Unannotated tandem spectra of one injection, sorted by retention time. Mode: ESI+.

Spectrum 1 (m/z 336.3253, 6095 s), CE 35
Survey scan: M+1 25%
++++ above 50% of base peak at m/z 319.277.
+++ 15-50% at m/z 301.347.
++ 4-15% at m/z 280.341.
+ below 4% at m/z 252.314, 266.257, 223.999, 235.211, 170.173, 164.869, 294.749, 209.083, 193.142, 184.058, 151.018, 318.201, 135.144, 136.876, 207.239, 227.131, 147.022, 269.113, 177.113, 226.165, 282.932, 198.128, 114.037, 237.129, 162.965, 222.874.

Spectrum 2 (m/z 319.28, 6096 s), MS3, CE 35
++++ above 50% of base peak at m/z 301.293.
++ 4-15% at m/z 219.418, 191.335, 261.214.
+ below 4% at m/z 161.015, 163.058, 104.967, 151.090, 121.035.

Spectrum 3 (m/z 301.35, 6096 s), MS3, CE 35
++++ above 50% of base peak at m/z 179.136, 203.352, 191.080, 160.975, 245.354, 148.797, 216.844.
+++ 15-50% at m/z 259.474, 188.930, 273.127, 175.092, 133.097, 119.068, 147.297, 159.001, 177.128.
++ 4-15% at m/z 218.825, 231.301, 109.292.

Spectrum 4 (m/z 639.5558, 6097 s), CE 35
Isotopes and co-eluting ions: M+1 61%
++++ above 50% of base peak at m/z 621.449.
+++ 15-50% at m/z 611.563, 389.312, 371.363, 523.577, 622.422.
++ 4-15% at m/z 388.656, 429.849, 369.240, 425.128, 387.181, 407.290, 541.333, 583.456, 453.265, 569.345, 372.846, 590.284, 411.410, 229.171, 579.493, 492.710, 289.019.
+ below 4% at m/z 608.826, 597.175, 509.149, 498.282, 341.339, 246.948, 559.301, 442.917, 467.511, 190.967, 550.907, 385.192, 284.287.

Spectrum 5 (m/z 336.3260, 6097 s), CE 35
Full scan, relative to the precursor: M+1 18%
++++ above 50% of base peak at m/z 319.298.
+++ 15-50% at m/z 301.369.
++ 4-15% at m/z 240.238, 252.296.
+ below 4% at m/z 226.113, 318.176, 254.158, 238.096, 212.208, 183.986, 198.248, 224.155, 280.287, 235.001, 189.243, 221.263, 179.047, 277.349, 180.916, 193.235, 207.047, 245.282, 175.067, 223.183, 156.034, 264.249, 163.129, 122.977, 249.269, 149.097, 169.959, 195.134, 216.953, 151.138, 165.091.

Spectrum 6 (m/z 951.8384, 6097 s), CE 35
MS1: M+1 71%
++++ above 50% of base peak at m/z 935.699.
++ 4-15% at m/z 685.396, 683.415, 857.345, 773.976, 906.227, 827.946.
+ below 4% at m/z 667.739, 933.753, 354.685, 431.132, 919.517, 831.779, 936.488, 901.033, 895.848, 922.042, 881.273, 509.693, 446.969, 636.208, 671.559, 608.853, 637.525, 608.208, 517.344, 832.880, 701.387, 776.789, 644.669, 794.986.

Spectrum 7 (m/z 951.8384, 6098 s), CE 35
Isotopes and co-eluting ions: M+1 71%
++++ above 50% of base peak at m/z 936.334, 937.974.
+++ 15-50% at m/z 832.420, 831.558.
++ 4-15% at m/z 917.351, 684.473, 683.461, 402.315, 431.309, 568.543, 516.328, 759.757, 505.206, 689.309, 935.045, 862.221, 883.989, 599.379, 919.014, 329.222, 495.011, 899.043, 602.725, 892.137, 612.351, 371.914, 728.952, 434.250, 441.745, 922.259, 463.207, 490.181.
+ below 4% at m/z 616.922, 716.599, 477.342, 722.396.

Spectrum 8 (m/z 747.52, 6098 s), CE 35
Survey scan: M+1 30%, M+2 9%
++++ above 50% of base peak at m/z 729.465, 712.564, 730.451, 662.967, 612.288.
+++ 15-50% at m/z 663.698, 687.385, 611.568, 665.823, 728.016, 475.260, 686.384, 708.604, 385.148, 406.453, 511.367, 270.901, 713.412, 460.538, 645.275, 508.041.
++ 4-15% at m/z 690.315, 376.417, 675.598, 654.067, 674.640, 357.156, 487.085, 617.786, 527.492, 433.212, 463.410, 443.396, 715.826, 459.426, 565.377.

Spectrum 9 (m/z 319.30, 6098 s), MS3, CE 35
++++ above 50% of base peak at m/z 301.401.
++ 4-15% at m/z 162.944, 148.938, 161.221, 207.205, 205.117, 235.234, 135.171.
+ below 4% at m/z 193.167, 231.202, 94.947, 249.396, 273.399, 189.193, 109.056, 124.991, 221.014, 90.881, 180.957, 203.103, 146.978, 245.401, 151.019, 216.828, 120.963, 237.288, 165.026, 247.344, 233.103, 179.169, 277.455, 219.207, 177.329, 263.679.

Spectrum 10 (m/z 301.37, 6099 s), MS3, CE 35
++++ above 50% of base peak at m/z 175.236, 245.425.
+++ 15-50% at m/z 189.136, 147.183, 161.235, 177.080, 163.287, 132.946, 217.082, 121.077, 123.213, 205.033.
++ 4-15% at m/z 104.940, 93.211, 203.391, 135.125, 187.076, 90.964, 119.075, 191.191, 232.894.

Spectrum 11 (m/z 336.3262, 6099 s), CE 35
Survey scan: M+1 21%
++++ above 50% of base peak at m/z 318.791.
+++ 15-50% at m/z 240.177, 221.270, 266.258, 225.976, 280.312, 238.271, 219.263, 198.145, 254.214, 163.152, 170.031, 235.291.
++ 4-15% at m/z 193.203, 212.216, 205.090, 142.047, 252.317, 123.105, 149.067, 277.212, 294.726, 224.240, 230.754, 135.173, 150.940, 179.116, 203.194, 177.048, 121.063, 156.045, 276.183, 128.079, 194.987, 330.296, 299.978.

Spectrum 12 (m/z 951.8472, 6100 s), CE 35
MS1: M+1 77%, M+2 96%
++++ above 50% of base peak at m/z 935.836.
++ 4-15% at m/z 701.554, 431.356, 933.474, 763.633, 698.287, 723.678, 715.392, 894.416.
+ below 4% at m/z 791.604, 643.530, 465.701, 595.757, 932.468, 695.720, 716.634, 783.600, 893.207, 416.187, 815.262, 704.546, 452.755, 767.784, 430.739, 433.085, 882.659, 552.236, 885.306, 534.436, 905.715, 521.059.

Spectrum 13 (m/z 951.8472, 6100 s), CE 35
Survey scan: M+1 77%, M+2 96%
++++ above 50% of base peak at m/z 936.362, 937.902.
+++ 15-50% at m/z 832.314, 532.023, 831.638.
++ 4-15% at m/z 935.618, 918.862, 418.260, 671.227, 478.482, 587.696, 432.158, 329.102, 728.634, 508.539, 593.299, 430.037, 462.401, 434.222, 894.975, 474.358, 879.354, 657.249, 490.054, 702.396.
+ below 4% at m/z 788.428, 503.179, 568.534, 681.693, 592.658, 313.332, 895.733, 590.582, 654.015, 451.088, 697.775.

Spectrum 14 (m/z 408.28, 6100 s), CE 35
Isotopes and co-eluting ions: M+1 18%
++++ above 50% of base peak at m/z 377.215.
++ 4-15% at m/z 390.269, 391.265, 265.255, 348.693, 195.066, 359.131.
+ below 4% at m/z 285.898, 373.281, 341.273, 372.254, 154.957, 350.345, 362.024, 140.859, 377.883, 244.951, 151.173.

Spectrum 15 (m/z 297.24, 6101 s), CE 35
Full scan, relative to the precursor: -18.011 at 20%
++++ above 50% of base peak at m/z 279.220.
+++ 15-50% at m/z 211.051.
++ 4-15% at m/z 239.221, 253.200, 255.106, 261.262.
+ below 4% at m/z 138.845, 197.027, 288.159, 281.216, 209.225, 227.106, 233.163, 243.073, 135.070, 167.188, 219.116, 237.288, 120.997, 221.175, 158.904, 241.211.

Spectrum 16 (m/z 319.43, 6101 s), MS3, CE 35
++++ above 50% of base peak at m/z 301.348.
++ 4-15% at m/z 263.321, 219.220, 221.358, 177.194, 273.362, 203.374, 161.033, 231.324, 135.174, 249.291, 245.437, 95.067.
+ below 4% at m/z 123.043, 150.965, 235.228, 247.069, 137.004, 188.881, 149.104, 179.205, 277.404, 107.088, 108.935, 174.967, 168.953, 193.407, 163.153.

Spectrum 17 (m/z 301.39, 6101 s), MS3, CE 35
++++ above 50% of base peak at m/z 175.152, 163.105, 259.177, 107.031, 219.040.
+++ 15-50% at m/z 203.049, 70.650, 273.249, 205.486, 119.179, 245.119, 121.148, 105.118.

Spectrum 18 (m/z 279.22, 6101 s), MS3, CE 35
++++ above 50% of base peak at m/z 261.320, 221.107, 223.154.
+++ 15-50% at m/z 243.362, 237.239, 209.179, 219.145, 149.057, 109.142, 110.897.
++ 4-15% at m/z 203.047, 185.058, 195.145, 187.132, 233.298, 225.214, 201.332, 151.128, 207.023, 134.980, 95.133, 197.325, 167.120, 125.096, 180.915, 90.956, 120.851, 205.197, 92.905, 191.185, 235.208, 217.177, 122.962, 137.035, 189.166, 231.272.

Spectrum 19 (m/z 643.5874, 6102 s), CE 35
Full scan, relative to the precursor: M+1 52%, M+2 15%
++++ above 50% of base peak at m/z 626.270, 625.305.
+++ 15-50% at m/z 433.218, 492.103, 434.147, 411.247, 612.343, 375.180.
++ 4-15% at m/z 573.349, 372.139, 404.980, 576.364, 601.443, 288.073, 594.996, 509.190, 475.474, 408.121, 199.004, 555.396, 429.072, 392.677, 442.332, 429.717, 543.103, 590.313, 554.247, 585.403, 549.217, 461.961, 327.313, 597.422, 287.321, 491.473, 373.012, 607.742.

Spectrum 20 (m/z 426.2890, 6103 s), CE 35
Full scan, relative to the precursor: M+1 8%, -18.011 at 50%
++++ above 50% of base peak at m/z 408.441.
+++ 15-50% at m/z 377.291, 409.463, 281.166, 210.998, 298.037, 331.351, 314.281, 300.187, 189.063.
++ 4-15% at m/z 166.205, 245.177, 243.073, 416.829, 246.224, 253.017, 149.069, 296.250, 391.944, 256.952, 323.114, 394.816, 146.919, 380.406, 337.008, 325.333, 313.226, 389.130, 247.153, 340.355, 374.127, 366.068, 405.402, 299.091, 139.092, 410.952.

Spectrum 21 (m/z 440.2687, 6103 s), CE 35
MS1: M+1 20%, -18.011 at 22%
++++ above 50% of base peak at m/z 422.288.
+++ 15-50% at m/z 387.060, 409.229, 423.195.
++ 4-15% at m/z 379.212, 344.677, 353.297, 405.021, 340.914, 395.403, 272.143, 384.336, 399.453, 154.118.
+ below 4% at m/z 326.806, 381.342, 352.061, 267.138, 147.013, 373.189, 282.283, 339.367, 388.196, 295.081, 135.171, 189.108, 329.893, 391.164, 257.078, 142.870, 207.075.

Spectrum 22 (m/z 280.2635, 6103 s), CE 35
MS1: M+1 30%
++++ above 50% of base peak at m/z 263.214.
+++ 15-50% at m/z 245.172, 249.104.
++ 4-15% at m/z 184.138.
+ below 4% at m/z 175.106, 164.974, 163.062, 221.255, 149.004, 179.110, 198.232, 161.094, 156.145, 123.110, 170.205, 210.052, 142.109, 189.079, 128.043, 146.946, 196.187, 167.079, 150.985, 193.073.

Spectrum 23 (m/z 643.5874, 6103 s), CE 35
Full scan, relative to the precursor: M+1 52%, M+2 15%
++++ above 50% of base peak at m/z 523.170, 627.035.
+++ 15-50% at m/z 626.238, 608.872, 627.666, 574.420.
++ 4-15% at m/z 533.239, 372.125, 577.622, 523.796, 499.674, 463.237, 416.479, 537.197, 581.321, 381.397, 613.329, 513.044, 469.366, 566.786, 554.641, 561.309, 550.260, 218.812, 535.175.
+ below 4% at m/z 398.990, 434.474, 588.702, 503.554, 231.216, 459.210, 495.197, 569.448, 447.183, 240.097, 264.179.

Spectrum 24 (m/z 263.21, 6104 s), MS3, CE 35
++++ above 50% of base peak at m/z 245.262.
++ 4-15% at m/z 163.089, 189.216, 133.078.
+ below 4% at m/z 165.203, 147.028, 160.982, 109.127, 217.090, 174.973, 177.036, 134.950, 149.027, 118.925, 179.036, 203.322, 137.090, 151.074, 121.014, 140.927, 207.232, 219.324, 153.141, 92.983.

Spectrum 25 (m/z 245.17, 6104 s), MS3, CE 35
++++ above 50% of base peak at m/z 175.057, 161.071, 189.303, 133.168, 146.991.
+++ 15-50% at m/z 163.233, 149.032, 203.116, 121.197, 135.086, 123.096, 118.933.
++ 4-15% at m/z 107.056, 108.996, 188.353, 217.123, 94.974, 78.980, 93.199, 177.166.
+ below 4% at m/z 200.934, 92.484, 165.125, 81.219, 151.125, 137.237.

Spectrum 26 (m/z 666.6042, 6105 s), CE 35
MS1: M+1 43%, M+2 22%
++++ above 50% of base peak at m/z 648.404, 617.446, 522.592.
+++ 15-50% at m/z 649.414, 631.282, 610.725, 635.828, 630.507, 521.636, 619.428, 508.982, 426.989, 548.118.
++ 4-15% at m/z 599.589, 517.217, 602.705, 458.175, 554.382, 634.801, 336.238, 498.859, 492.451, 497.456, 379.961, 389.024, 624.453, 621.719, 593.620, 553.214, 498.177, 438.062, 327.297, 283.208, 456.248, 609.551, 408.034.

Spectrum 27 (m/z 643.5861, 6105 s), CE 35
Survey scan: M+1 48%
++++ above 50% of base peak at m/z 625.766, 626.452.
+++ 15-50% at m/z 573.126, 612.323, 335.659, 371.688.
++ 4-15% at m/z 277.285, 287.067, 589.173, 598.296, 356.250, 435.185, 507.967, 433.115, 306.052, 279.023, 313.876, 378.145, 594.278, 555.849, 257.891, 403.420, 576.740, 429.435, 441.331, 288.018, 582.956, 568.195, 556.809, 427.417, 500.232, 575.128, 262.905, 382.195, 301.099, 434.002.

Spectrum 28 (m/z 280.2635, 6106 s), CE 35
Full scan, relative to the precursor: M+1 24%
++++ above 50% of base peak at m/z 263.236.
+++ 15-50% at m/z 245.228.
++ 4-15% at m/z 249.081, 179.095, 262.144.
+ below 4% at m/z 184.173, 224.264, 137.035, 198.210, 163.082, 170.026, 128.061, 149.144, 147.181, 174.978, 193.209, 109.000, 196.147, 134.967, 153.147, 151.071, 165.033, 153.988.

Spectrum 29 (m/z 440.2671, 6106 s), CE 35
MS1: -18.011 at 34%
++++ above 50% of base peak at m/z 422.339.
++ 4-15% at m/z 404.811, 285.320, 202.763, 384.250, 231.154, 197.004, 228.878, 268.127, 147.066, 259.166, 165.184, 339.105.
+ below 4% at m/z 421.258, 349.161, 370.217, 382.429, 153.123.

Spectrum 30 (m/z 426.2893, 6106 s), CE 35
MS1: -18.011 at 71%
++++ above 50% of base peak at m/z 407.941.
+++ 15-50% at m/z 409.325, 281.145, 391.201, 325.297, 395.481, 149.061, 366.155, 337.309, 306.056, 377.188, 303.303, 423.172, 137.160, 334.654, 339.252, 249.116.
++ 4-15% at m/z 326.390, 207.219, 233.254, 370.027, 356.885, 181.203, 394.683.
+ below 4% at m/z 226.040.

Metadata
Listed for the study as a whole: food metagenome, blank sample
MS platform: LTQ-FT (Thermo Fisher Scientific)
Sample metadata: organism: food metagenome; food: Yogurt
Project: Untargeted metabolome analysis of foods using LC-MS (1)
